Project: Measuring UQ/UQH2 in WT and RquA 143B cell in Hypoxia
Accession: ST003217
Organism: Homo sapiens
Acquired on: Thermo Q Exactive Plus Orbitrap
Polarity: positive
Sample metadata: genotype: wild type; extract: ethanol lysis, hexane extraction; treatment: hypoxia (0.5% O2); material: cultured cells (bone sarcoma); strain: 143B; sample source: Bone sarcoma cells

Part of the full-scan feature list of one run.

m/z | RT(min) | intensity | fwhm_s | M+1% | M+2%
666.490 | 4.49 | 5.5e4 | 1 | - | -
998.733 | 4.49 | 4.9e4 | 4 | - | -
649.537 | 4.49 | 1.6e5 | 1 | 47 | 19
668.659 | 4.49 | 1.4e5 | 3 | - | -
607.622 | 4.49 | 9.0e4 | 2 | - | -
613.477 | 4.49 | 8.2e4 | 1 | 58 | -
786.298 | 4.49 | 7.8e4 | 1 | - | -
641.643 | 4.49 | 6.4e4 | 1 | - | -
702.583 | 4.49 | 6.4e4 | 1 | - | -
635.535 | 4.49 | 5.8e4 | 4 | - | -
671.550 | 4.49 | 5.0e4 | 1 | - | -
714.530 | 4.49 | 4.6e4 | 1 | - | -
730.543 | 4.50 | 1.3e5 | 2 | - | -
634.533 | 4.50 | 6.8e4 | 1 | - | -
879.728 | 4.50 | 6.0e4 | 2 | - | -
900.791 | 4.50 | 5.9e4 | 2 | - | -
743.577 | 4.50 | 1.5e5 | 5 | - | -
639.497 | 4.50 | 1.5e5 | 3 | - | -
816.595 | 4.50 | 1.2e5 | 3 | - | -
737.560 | 4.50 | 1.2e5 | 2 | - | -
856.585 | 4.50 | 1.0e5 | 3 | - | -
664.622 | 4.50 | 8.4e4 | 2 | - | -
621.532 | 4.50 | 5.7e4 | 1 | - | -
959.772 | 4.50 | 5.4e4 | 1 | - | -
608.507 | 4.50 | 7.4e4 | 2 | 49 | -
738.531 | 4.50 | 6.6e4 | 2 | - | -
857.600 | 4.50 | 6.5e4 | 2 | - | -
898.769 | 4.50 | 5.9e4 | 2 | - | -
922.772 | 4.50 | 4.9e4 | 1 | - | -
712.547 | 4.50 | 4.4e4 | 2 | - | -
683.518 | 4.50 | 3.7e4 | 2 | - | -
831.579 | 4.50 | 1.2e5 | 4 | - | -
842.596 | 4.50 | 9.3e4 | 2 | - | -
697.575 | 4.50 | 9.3e4 | 2 | - | -
920.762 | 4.50 | 5.6e4 | 1 | - | -
646.511 | 4.50 | 4.7e4 | 1 | - | -
694.451 | 4.50 | 4.5e4 | 1 | - | -
839.629 | 4.50 | 9.3e4 | 2 | - | -
878.719 | 4.50 | 7.3e4 | 1 | - | -
701.578 | 4.50 | 5.9e4 | 3 | - | -
